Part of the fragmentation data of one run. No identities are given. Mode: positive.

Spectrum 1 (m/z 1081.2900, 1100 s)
494.072: 4, 570.720: 2, 610.269: 94, 611.329: 11, 612.245: 18, 686.085: 23, 687.133: 3, 688.133: 100
696.159: 2, 798.231: 4, 963.090: 6, 1045.271: 5, 1049.046: 10

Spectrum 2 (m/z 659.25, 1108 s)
395.998: 11, 515.963: 18, 537.046: 6, 544.959: 12, 569.500: 10, 573.451: 14, 576.680: 10, 583.351: 11
585.362: 7, 599.222: 14, 600.376: 25, 615.573: 13, 623.157: 7, 627.052: 100, 627.707: 53, 628.620: 5
631.532: 4, 641.367: 23

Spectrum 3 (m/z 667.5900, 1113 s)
370.130: 11, 469.926: 2, 547.514: 13, 565.449: 21, 566.197: 14, 567.511: 18, 575.468: 15, 580.191: 16
593.093: 7, 594.354: 3, 599.077: 5, 606.849: 14, 622.541: 5, 623.177: 12, 635.380: 6, 649.224: 100
650.202: 22, 653.158: 9

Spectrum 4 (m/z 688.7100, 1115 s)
347.331: 6, 480.773: 9, 493.885: 7, 571.161: 5, 608.175: 3, 631.854: 6, 651.051: 53, 652.074: 100
653.042: 95, 657.292: 8, 675.420: 4

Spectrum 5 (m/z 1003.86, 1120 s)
609.527: 10, 610.269: 100, 611.291: 12, 688.242: 6, 720.030: 10, 906.188: 4

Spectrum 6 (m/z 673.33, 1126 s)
537.402: 6, 561.572: 3, 575.123: 2, 576.674: 4, 577.547: 5, 581.297: 2, 583.344: 14, 599.313: 22
600.312: 16, 601.274: 8, 609.194: 4, 627.217: 100, 628.250: 9, 629.217: 11, 655.228: 30, 656.325: 2

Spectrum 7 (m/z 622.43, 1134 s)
561.407: 71, 562.337: 100, 563.344: 3, 575.263: 2, 589.381: 6, 590.326: 7, 593.389: 4, 594.320: 6

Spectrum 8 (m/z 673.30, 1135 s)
415.463: 12, 512.243: 8, 561.445: 10, 563.173: 15, 577.468: 9, 578.777: 13, 583.169: 24, 599.552: 25
618.520: 13, 627.244: 100, 628.396: 7, 629.192: 18, 634.940: 15, 637.061: 66, 642.047: 20, 643.219: 8
655.468: 19, 665.510: 9

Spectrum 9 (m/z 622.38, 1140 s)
520.562: 2, 521.299: 2, 536.017: 2, 548.413: 3, 561.325: 15, 562.264: 100, 563.216: 5, 590.164: 7
594.149: 4

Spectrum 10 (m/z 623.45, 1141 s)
436.046: 6, 462.445: 5, 538.593: 13, 549.339: 10, 559.672: 11, 563.335: 100, 577.325: 24, 577.991: 9
590.726: 3, 592.092: 4, 594.098: 17, 595.474: 45, 605.362: 18, 608.280: 6

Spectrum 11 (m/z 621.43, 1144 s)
520.189: 4, 547.251: 2, 561.258: 100, 562.295: 28, 574.869: 3, 589.329: 9, 590.142: 3, 593.361: 3

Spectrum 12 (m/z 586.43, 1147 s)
311.049: 61, 332.139: 20, 350.211: 64, 351.785: 3, 470.525: 15, 500.110: 6, 512.256: 5, 514.293: 38
515.319: 12, 543.270: 55, 559.206: 85, 568.324: 100

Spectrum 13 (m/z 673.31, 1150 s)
542.227: 9, 582.449: 5, 641.403: 20, 642.273: 100, 643.277: 29

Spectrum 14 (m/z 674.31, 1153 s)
542.188: 7, 582.382: 8, 641.296: 11, 642.281: 100, 643.256: 61, 644.311: 13

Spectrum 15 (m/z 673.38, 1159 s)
391.332: 7, 541.745: 6, 581.258: 6, 582.122: 7, 583.493: 5, 593.094: 3, 598.218: 4, 627.475: 5
634.934: 9, 635.741: 11, 636.896: 24, 637.965: 5, 641.344: 21, 642.174: 100, 643.345: 60, 644.431: 11
655.339: 3, 656.114: 6

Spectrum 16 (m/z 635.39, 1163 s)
561.312: 100, 562.348: 5, 563.383: 8, 588.391: 2, 589.307: 12, 607.344: 7

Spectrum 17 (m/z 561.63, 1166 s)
258.038: 9, 286.220: 12, 319.841: 11, 324.937: 15, 357.148: 6, 361.932: 6, 433.256: 15, 449.224: 11
461.374: 100, 462.144: 50, 473.219: 7, 474.375: 16, 475.962: 14, 514.822: 31, 517.558: 37, 531.247: 21
533.270: 72, 534.303: 70

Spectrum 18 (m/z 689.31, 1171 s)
575.413: 9, 586.170: 4, 598.309: 13, 599.186: 11, 601.174: 13, 602.246: 31, 629.102: 41, 630.234: 8
635.199: 7, 638.375: 11, 639.487: 12, 640.929: 7, 645.281: 8, 651.080: 54, 653.090: 73, 654.330: 12
657.159: 100, 661.194: 11

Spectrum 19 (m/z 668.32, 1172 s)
549.385: 21, 550.257: 9, 574.971: 3, 576.098: 8, 593.196: 11, 604.212: 6, 608.135: 11, 608.959: 15
610.657: 5, 635.278: 51, 636.200: 100, 650.047: 5

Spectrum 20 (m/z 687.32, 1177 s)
549.449: 4, 594.648: 3, 595.593: 5, 596.416: 3, 599.237: 5, 601.387: 5, 615.088: 3, 628.300: 2
633.349: 2, 640.877: 3, 642.332: 5, 643.584: 3, 648.656: 2, 651.068: 52, 655.389: 13, 656.258: 100
657.277: 32, 658.213: 5

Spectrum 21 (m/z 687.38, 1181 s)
556.009: 12, 559.241: 3, 575.891: 3, 582.835: 4, 583.759: 3, 593.305: 3, 594.975: 2, 595.834: 9
596.724: 3, 610.474: 3, 642.044: 7, 643.220: 11, 648.343: 3, 651.100: 46, 655.309: 25, 656.295: 100
657.294: 64, 658.281: 9

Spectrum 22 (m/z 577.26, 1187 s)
503.447: 23, 504.377: 6, 549.278: 100, 550.304: 33

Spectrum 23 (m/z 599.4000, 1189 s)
498.022: 17, 499.099: 7, 501.591: 12, 513.890: 13, 520.172: 11, 521.856: 22, 523.448: 33, 525.064: 6
532.625: 13, 535.353: 6, 537.905: 47, 547.608: 23, 548.580: 31, 570.410: 15, 571.244: 100, 572.407: 60
580.902: 9

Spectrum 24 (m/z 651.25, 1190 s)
264.010: 8, 351.884: 2, 395.484: 4, 410.057: 11, 452.060: 4, 480.873: 9, 537.086: 3, 565.196: 19
587.267: 5, 590.737: 2, 592.277: 3, 607.040: 33, 609.295: 3, 619.168: 100, 633.150: 54

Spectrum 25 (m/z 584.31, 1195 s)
182.942: 46, 222.006: 33, 236.145: 27, 250.955: 26, 264.195: 25, 281.152: 29, 286.124: 100, 331.236: 37
361.182: 31, 375.400: 29, 417.198: 24, 445.286: 34, 450.070: 28, 491.347: 65, 492.164: 53, 527.431: 29
556.240: 31, 565.972: 41

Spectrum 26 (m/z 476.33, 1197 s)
171.803: 39, 172.938: 23, 208.136: 6, 239.145: 12, 251.258: 15, 256.038: 20, 269.978: 34, 270.884: 37
283.285: 70, 309.056: 38, 310.066: 52, 316.861: 87, 323.161: 10, 355.118: 23, 397.316: 15, 429.033: 11
435.450: 19, 439.841: 100

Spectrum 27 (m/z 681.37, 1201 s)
350.357: 9, 548.779: 8, 549.437: 46, 559.070: 2, 575.099: 5, 593.423: 5, 596.525: 4, 608.269: 6
622.169: 4, 635.176: 23, 649.241: 100, 652.018: 2

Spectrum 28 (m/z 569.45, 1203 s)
182.777: 5, 195.193: 5, 205.197: 13, 241.249: 5, 276.162: 6, 281.688: 6, 287.195: 5, 289.944: 6
291.029: 6, 298.213: 5, 362.446: 5, 429.235: 7, 458.119: 7, 462.495: 5, 476.200: 100, 477.233: 72
505.971: 6, 551.451: 6

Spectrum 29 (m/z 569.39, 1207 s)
175.080: 18, 194.015: 5, 283.092: 7, 288.050: 8, 305.306: 5, 306.162: 9, 362.166: 6, 375.244: 7
400.156: 5, 415.367: 7, 416.251: 8, 428.000: 8, 441.350: 6, 453.311: 15, 462.094: 13, 476.239: 100
477.221: 34, 551.377: 8

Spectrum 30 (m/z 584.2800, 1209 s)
173.180: 26, 182.009: 41, 213.022: 28, 265.172: 42, 281.001: 59, 285.089: 100, 317.207: 27, 323.700: 41
356.197: 99, 390.978: 30, 434.042: 38, 438.222: 27, 444.348: 73, 446.795: 38, 476.258: 60, 498.568: 52
510.041: 76, 538.854: 20

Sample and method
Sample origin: Moorea producens
Medium: SW-BG11
Extract: dichloromethane/methanol 2:1, dissolved in acetonitrile
Method: LCQ Advantage, LC-MS
Material: crude extract of filaments
Treatment: none (control medium)
Strain: JHB
Data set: Moorea producens JHB Metabolome
Keywords: Cyanobacteria, Hectochlorin, Jamaicamide
MassIVE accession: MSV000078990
